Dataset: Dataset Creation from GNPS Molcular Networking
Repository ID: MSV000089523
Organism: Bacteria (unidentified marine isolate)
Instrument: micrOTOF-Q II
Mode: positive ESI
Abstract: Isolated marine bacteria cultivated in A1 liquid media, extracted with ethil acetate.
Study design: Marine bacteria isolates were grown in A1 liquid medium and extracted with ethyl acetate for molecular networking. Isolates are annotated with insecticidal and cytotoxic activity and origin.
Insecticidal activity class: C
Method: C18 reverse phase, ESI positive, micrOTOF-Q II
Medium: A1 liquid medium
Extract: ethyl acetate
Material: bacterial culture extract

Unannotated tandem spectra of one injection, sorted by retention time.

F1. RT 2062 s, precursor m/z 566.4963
# above 15% of base peak
191.193 / 283.174 / 283.257 / 285.274 / 298.344 / 299.290 / 309.286 / 319.244 / 323.184 / 327.191 / 343.082 / 357.941 / 367.377 / 371.206 / 407.248 / 463.174 / 463.396 / 493.384 / 506.851 / 506.993 / 521.438 / 529.295 / 550.852 / 563.390 / 564.313 / 564.468 / 564.623 / 564.839

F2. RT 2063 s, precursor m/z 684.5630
# above 15% of base peak
684.557
# below 15%
111.114 / 257.248 / 292.714 / 299.288 / 301.271 / 328.083 / 343.330 / 345.289 / 346.312 / 363.296 / 383.156 / 385.128 / 403.336 / 404.356 / 407.408 / 421.347 / 440.196 / 461.372 / 557.412 / 608.372 / 664.461 / 665.467 / 666.463 / 667.527 / 668.525 / 682.448 / 682.606

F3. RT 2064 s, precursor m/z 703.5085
# above 15% of base peak
133.088 / 254.135 / 336.240 / 341.334 / 353.220 / 358.273 / 377.794 / 380.773 / 439.202 / 495.262 / 649.517 / 663.446 / 694.998 / 695.493 / 697.483 / 700.500 / 700.977 / 701.451
# below 15%
265.159 / 295.687 / 327.091 / 367.253 / 385.361 / 386.368 / 397.251 / 463.244 / 529.362 / 607.397

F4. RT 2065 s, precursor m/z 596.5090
# above 15% of base peak
329.300 / 330.294 / 387.330 / 579.499 / 596.515
# below 15%
115.092 / 271.238 / 291.210 / 299.294 / 311.315 / 313.288 / 326.223 / 327.200 / 327.316 / 331.248 / 343.312 / 347.315 / 348.331 / 389.964 / 425.186 / 445.389 / 463.383 / 514.318 / 516.375 / 575.427 / 580.482 / 581.471 / 594.532

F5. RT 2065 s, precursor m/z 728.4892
# above 15% of base peak
298.160 / 685.433 / 686.440
# below 15%
101.062 / 117.111 / 133.091 / 267.195 / 295.690 / 296.191 / 296.726 / 321.741 / 328.757 / 341.335 / 353.239 / 355.226 / 358.255 / 362.231 / 365.742 / 385.363 / 386.369 / 397.245 / 419.215 / 423.331 / 446.303 / 452.832 / 711.572 / 725.531 / 726.482

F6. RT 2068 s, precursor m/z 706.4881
# above 15% of base peak
327.074 / 341.339 / 383.136 / 439.197 / 440.204 / 495.268 / 607.398 / 663.449 / 664.451 / 704.500 / 706.495
# below 15%
254.152 / 297.311 / 298.180 / 299.727 / 314.734 / 321.740 / 353.220 / 356.286 / 421.241 / 459.310 / 496.257 / 516.373 / 571.827 / 665.452 / 698.466 / 703.509 / 704.001

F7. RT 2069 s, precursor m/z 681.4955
# above 15% of base peak
301.271 / 341.330 / 383.136 / 403.344 / 439.201 / 495.263 / 607.381 / 608.389 / 663.447 / 664.455
# below 15%
327.077 / 336.250 / 345.291 / 355.796 / 363.303 / 380.286 / 384.146 / 385.366 / 399.814 / 440.200 / 496.263 / 551.313 / 665.458 / 672.970 / 673.464 / 673.996 / 675.456 / 681.489

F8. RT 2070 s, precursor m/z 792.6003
# above 15% of base peak
130.158 / 792.607
# below 15%
111.135 / 131.165 / 263.181 / 383.144 / 399.380 / 503.318 / 691.483 / 711.378 / 752.384 / 789.460 / 789.783

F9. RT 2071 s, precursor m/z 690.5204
# above 15% of base peak
690.516
# below 15%
101.054 / 262.128 / 273.179 / 280.694 / 284.140 / 284.306 / 295.202 / 295.697 / 441.302 / 477.259 / 478.267 / 503.324 / 621.422 / 647.453 / 648.447 / 687.507 / 688.566 / 688.864

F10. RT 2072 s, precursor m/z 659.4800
# above 15% of base peak
133.087 / 134.083 / 265.159 / 283.211 / 309.184 / 333.183 / 341.336 / 353.216 / 371.235 / 377.204 / 377.815 / 383.139 / 385.355 / 411.353 / 421.236 / 516.311 / 524.833 / 527.315 / 551.324 / 607.384 / 608.386 / 651.466 / 653.420 / 653.934 / 657.461 / 659.485

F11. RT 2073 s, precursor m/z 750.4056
# above 15% of base peak
693.345 / 709.380 / 710.377 / 711.379 / 712.373 / 750.404
# below 15%
631.425 / 653.316 / 694.351 / 695.347 / 696.334 / 734.379 / 735.363 / 736.376 / 747.543 / 748.554

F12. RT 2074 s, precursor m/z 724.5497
# above 15% of base peak
663.450 / 664.449 / 685.430 / 686.433 / 724.547
# below 15%
101.065 / 262.709 / 301.269 / 303.265 / 327.265 / 328.895 / 329.296 / 341.349 / 345.291 / 353.224 / 383.149 / 384.290 / 439.206 / 440.206 / 495.259 / 523.402 / 551.322 / 608.378 / 665.442 / 687.428 / 690.741 / 717.645 / 722.512

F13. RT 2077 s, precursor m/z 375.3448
# above 15% of base peak
93.053 / 110.071 / 113.138 / 123.986 / 315.122 / 321.278 / 332.100 / 373.223

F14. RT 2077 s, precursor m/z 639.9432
# above 15% of base peak
89.056 / 111.113 / 133.088 / 283.184 / 297.307 / 298.177 / 299.291 / 301.263 / 314.241 / 333.181 / 341.343 / 342.343 / 353.223 / 358.267 / 369.227 / 377.209 / 385.366 / 386.376 / 419.217 / 463.230 / 485.332 / 499.378 / 613.350 / 623.512 / 635.394 / 637.443 / 639.941

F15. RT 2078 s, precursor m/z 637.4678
# above 15% of base peak
97.095 / 111.108 / 133.086 / 254.144 / 276.159 / 283.170 / 301.281 / 309.187 / 333.184 / 334.286 / 336.246 / 341.332 / 342.340 / 358.271 / 377.207 / 385.362 / 386.356 / 397.231 / 421.234 / 485.323 / 513.405 / 529.346 / 547.350 / 557.407 / 623.519 / 628.945 / 629.458 / 635.457

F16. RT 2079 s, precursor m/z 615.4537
# above 15% of base peak
89.055 / 117.084 / 133.079 / 254.139 / 275.151 / 276.146 / 283.172 / 309.181 / 327.201 / 336.259 / 341.336 / 353.216 / 354.206 / 360.233 / 385.351 / 386.328 / 399.268 / 415.254 / 421.237 / 457.306 / 513.403 / 591.343 / 596.476 / 611.353 / 613.440 / 615.455

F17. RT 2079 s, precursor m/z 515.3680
# above 15% of base peak
513.412 / 515.367
# below 15%
130.159 / 146.088 / 328.210 / 394.313 / 483.584 / 513.225

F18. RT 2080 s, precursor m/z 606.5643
# above 15% of base peak
130.159
# below 15%
102.125 / 103.034 / 107.084 / 124.069 / 129.068 / 131.163 / 136.967 / 265.083 / 309.280 / 313.225 / 329.317 / 347.205 / 348.302 / 356.063 / 385.349 / 391.341 / 423.307 / 435.391 / 453.208 / 471.329 / 512.365 / 521.179 / 537.120 / 591.423 / 603.497 / 603.896 / 604.462

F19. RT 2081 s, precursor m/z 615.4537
# above 15% of base peak
133.083 / 265.160 / 276.152 / 283.169 / 309.190 / 331.165 / 333.188 / 333.772 / 336.253 / 341.341 / 353.210 / 377.211 / 385.363 / 386.371 / 402.305 / 415.239 / 421.235 / 429.379 / 469.345 / 472.296 / 480.794 / 483.276 / 515.355 / 567.293 / 569.300 / 613.430

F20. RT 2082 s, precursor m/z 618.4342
# above 15% of base peak
133.091 / 254.143 / 265.160 / 276.165 / 287.198 / 297.314 / 309.194 / 325.251 / 327.202 / 331.166 / 333.181 / 334.198 / 336.252 / 341.336 / 342.336 / 358.261 / 375.187 / 377.215 / 385.368 / 421.228 / 422.227 / 569.317 / 609.408 / 613.334 / 615.433 / 616.442 / 618.439

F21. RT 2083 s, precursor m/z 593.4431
# above 15% of base peak
117.101 / 133.080 / 297.314 / 299.297 / 305.258 / 309.187 / 327.206 / 333.187 / 341.343 / 346.677 / 371.219 / 377.203 / 385.365 / 419.220 / 421.245 / 429.388 / 447.395 / 459.286 / 483.367 / 499.330 / 519.325 / 525.296 / 569.319 / 570.319 / 579.475 / 591.361

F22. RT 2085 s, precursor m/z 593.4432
# above 15% of base peak
97.097 / 111.115 / 117.092 / 133.083 / 254.133 / 297.314 / 299.295 / 309.196 / 333.181 / 333.761 / 336.254 / 341.340 / 353.218 / 377.214 / 385.368 / 387.353 / 419.221 / 421.230 / 441.268 / 469.377 / 547.351 / 564.362 / 569.309 / 579.491 / 590.439

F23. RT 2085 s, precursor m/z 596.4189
# above 15% of base peak
111.115 / 133.086 / 274.173 / 283.173 / 289.157 / 299.298 / 305.155 / 309.185 / 314.238 / 333.197 / 334.197 / 341.347 / 377.211 / 385.373 / 391.201 / 413.277 / 421.245 / 457.312 / 469.373 / 483.356 / 499.344 / 513.370 / 525.291 / 530.359 / 569.313 / 579.480 / 580.474 / 587.393

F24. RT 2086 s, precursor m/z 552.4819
# above 15% of base peak
285.276 / 343.320 / 535.475 / 550.623
# below 15%
105.067 / 131.106 / 133.071 / 134.087 / 272.252 / 283.183 / 286.274 / 298.367 / 299.172 / 341.286 / 344.331 / 393.259 / 401.360 / 459.394 / 477.400 / 519.425 / 536.449 / 549.508

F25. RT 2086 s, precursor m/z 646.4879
# above 15% of base peak
646.492
# below 15%
369.360 / 417.259 / 643.519 / 644.514 / 644.849

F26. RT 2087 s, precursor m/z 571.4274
# above 15% of base peak
117.093 / 133.083 / 265.179 / 271.715 / 277.151 / 297.313 / 328.208 / 331.172 / 333.189 / 336.256 / 341.345 / 353.207 / 371.235 / 377.217 / 385.364 / 421.237 / 427.304 / 428.257 / 463.246 / 472.330 / 485.318 / 503.294 / 523.250 / 547.321 / 569.315 / 569.456

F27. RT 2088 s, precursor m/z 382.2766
# above 15% of base peak
126.036 / 382.275
# below 15%
97.007 / 99.020 / 113.026 / 127.035 / 295.225 / 380.316

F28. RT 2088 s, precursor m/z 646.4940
# above 15% of base peak
646.493
# below 15%
291.116 / 643.477 / 644.103 / 644.498

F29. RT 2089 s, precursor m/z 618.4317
# above 15% of base peak
117.090 / 162.186 / 264.186 / 276.159 / 286.217 / 297.313 / 316.251 / 318.200 / 333.248 / 334.264 / 341.342 / 353.217 / 358.768 / 361.217 / 374.212 / 377.218 / 381.273 / 385.360 / 395.205 / 421.243 / 483.271 / 483.775 / 513.401 / 543.367 / 606.941 / 613.348 / 615.487 / 616.555

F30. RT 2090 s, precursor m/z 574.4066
# above 15% of base peak
133.080 / 276.162 / 283.172 / 309.191 / 331.218 / 333.193 / 341.344 / 377.210 / 385.364 / 419.233 / 421.236 / 439.268 / 442.319 / 457.314 / 469.393 / 486.347 / 487.327 / 504.315 / 513.381 / 515.363 / 523.274 / 525.288 / 569.303 / 570.319

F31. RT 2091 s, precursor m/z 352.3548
# above 15% of base peak
270.278 / 352.353
# below 15%
102.097 / 268.143 / 271.038 / 271.272 / 284.062 / 287.854 / 307.067 / 309.115 / 350.188 / 350.272

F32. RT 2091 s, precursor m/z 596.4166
# above 15% of base peak
111.115 / 314.730 / 315.289 / 333.186 / 341.352 / 342.343 / 357.323 / 375.202 / 377.209 / 421.242 / 443.293 / 483.355 / 507.270 / 515.351 / 527.377 / 551.303 / 554.404 / 569.322 / 570.309 / 579.479 / 587.371 / 593.477 / 594.508

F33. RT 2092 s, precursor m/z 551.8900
# above 15% of base peak
276.147 / 283.167 / 285.272 / 298.342 / 336.261 / 341.358 / 343.315 / 344.310 / 354.212 / 401.358 / 419.213 / 421.228 / 455.330 / 487.357 / 525.287 / 535.453 / 547.328
# below 15%
130.156 / 309.271 / 321.229 / 333.182 / 377.223 / 386.370 / 469.363 / 470.396 / 520.328

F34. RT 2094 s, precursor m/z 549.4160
# above 15% of base peak
117.077 / 133.080 / 265.167 / 285.269 / 297.311 / 298.344 / 299.279 / 311.214 / 318.200 / 335.245 / 336.265 / 341.341 / 343.322 / 375.185 / 377.202 / 385.361 / 397.230 / 415.255 / 422.225 / 459.277 / 479.242 / 485.331 / 513.396 / 515.382 / 525.276 / 526.297 / 535.446 / 547.326

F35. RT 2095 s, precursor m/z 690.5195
# above 15% of base peak
101.055 / 690.519
# below 15%
115.078 / 258.182 / 280.708 / 281.220 / 302.214 / 309.204 / 314.264 / 324.241 / 331.238 / 333.220 / 342.332 / 389.247 / 392.252 / 407.271 / 425.297 / 429.261 / 430.299 / 487.314 / 535.310 / 588.391 / 617.474 / 680.435 / 685.630 / 687.561 / 688.514 / 688.988

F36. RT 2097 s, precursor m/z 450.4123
# above 15% of base peak
285.278 / 286.281 / 343.318 / 433.389 / 448.390 / 450.411
# below 15%
117.055 / 128.989 / 131.104 / 136.011 / 141.150 / 147.102 / 264.161 / 270.240 / 282.269 / 284.998 / 286.055 / 296.292 / 299.287 / 303.293 / 344.320 / 345.333 / 375.358 / 401.354 / 411.196 / 412.351 / 418.343 / 434.378

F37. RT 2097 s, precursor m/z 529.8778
# above 15% of base peak
86.056 / 102.127 / 105.060 / 109.111 / 117.079 / 130.155 / 265.158 / 271.222 / 295.194 / 313.120 / 314.239 / 322.242 / 323.252 / 333.180 / 341.348 / 362.221 / 377.239 / 415.262 / 421.230 / 427.312 / 429.389 / 460.293 / 486.292 / 503.364 / 525.295 / 526.285 / 527.392 / 527.541

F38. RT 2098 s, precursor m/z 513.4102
# above 15% of base peak
513.409
# below 15%
105.065 / 112.124 / 117.084 / 272.256 / 277.041 / 278.189 / 285.168 / 295.262 / 328.205 / 328.308 / 330.217 / 332.285 / 344.242 / 373.901 / 374.285 / 387.282 / 388.274 / 432.318 / 450.904 / 490.318 / 494.430 / 497.399 / 499.292 / 509.135 / 511.016 / 511.398 / 511.869

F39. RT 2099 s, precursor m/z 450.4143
# above 15% of base peak
285.278 / 286.276 / 343.319 / 344.322 / 433.390 / 450.413
# below 15%
89.059 / 97.095 / 111.113 / 131.104 / 345.313 / 434.394 / 448.377

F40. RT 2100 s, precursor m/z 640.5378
# above 15% of base peak
640.534
# below 15%
97.095 / 111.116 / 117.088 / 131.102 / 133.082 / 279.184 / 285.274 / 286.278 / 299.296 / 300.299 / 301.269 / 302.279 / 329.304 / 330.307 / 359.308 / 373.341 / 391.339 / 417.360 / 435.359 / 436.367 / 475.395 / 476.403 / 493.403 / 623.492 / 624.498 / 637.357 / 637.473

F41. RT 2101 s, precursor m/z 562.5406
# above 15% of base peak
130.159
# below 15%
298.334 / 500.715 / 559.473 / 560.495

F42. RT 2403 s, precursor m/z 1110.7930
# above 15% of base peak
430.913 / 566.888 / 702.861 / 838.839
# below 15%
158.964 / 294.942 / 431.918 / 567.886 / 839.834 / 974.816

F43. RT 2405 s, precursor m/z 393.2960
# above 15% of base peak
133.831 / 149.018 / 258.182 / 273.163 / 276.983 / 281.172 / 301.132 / 356.381 / 357.221 / 391.303 / 391.419
# below 15%
91.060 / 390.967

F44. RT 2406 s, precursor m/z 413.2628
# above 15% of base peak
301.144 / 413.267
# below 15%
95.040 / 95.118 / 245.044 / 275.178 / 278.909 / 299.153 / 315.149 / 371.199 / 410.754 / 411.249

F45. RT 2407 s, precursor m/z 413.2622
# above 15% of base peak
104.050 / 130.154 / 143.083 / 273.026 / 279.165 / 301.136 / 302.136 / 353.936 / 371.207 / 396.309 / 400.811 / 411.343

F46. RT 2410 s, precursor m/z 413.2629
# above 15% of base peak
301.136 / 413.264
# below 15%
44.936 / 212.019 / 268.108 / 276.155 / 277.928 / 280.975 / 299.307 / 302.129 / 342.155 / 352.219 / 395.145 / 411.367 / 411.472

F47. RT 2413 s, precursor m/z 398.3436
# above 15% of base peak
95.093 / 98.094 / 146.023 / 296.300 / 375.027 / 383.330 / 396.158 / 396.329 / 398.343
# below 15%
158.969 / 261.193 / 263.155 / 269.787 / 305.677 / 318.219 / 354.897 / 365.293 / 381.121 / 389.404 / 395.413 / 396.034

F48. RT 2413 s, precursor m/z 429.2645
# above 15% of base peak
163.095 / 163.988 / 268.165 / 275.051 / 293.190 / 301.260 / 304.771 / 305.285 / 307.080 / 308.163 / 309.028 / 317.050 / 317.165 / 373.226 / 385.848 / 394.242 / 415.118 / 415.210 / 427.350
# below 15%
422.155

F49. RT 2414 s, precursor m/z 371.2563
# above 15% of base peak
158.954 / 159.046 / 260.231 / 277.221 / 280.213 / 309.268 / 329.214 / 345.949 / 351.252 / 355.326 / 369.310
# below 15%
261.138 / 298.337

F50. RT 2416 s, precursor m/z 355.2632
# above 15% of base peak
100.073 / 105.885 / 115.053 / 234.015 / 267.231 / 269.086 / 285.218 / 311.302 / 314.687 / 314.836 / 315.166 / 353.256

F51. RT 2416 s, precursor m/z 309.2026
# above 15% of base peak
95.086 / 106.056 / 107.993 / 109.055 / 131.978 / 150.979 / 257.214 / 267.201 / 270.272 / 275.807 / 296.030
# below 15%
108.998 / 257.979
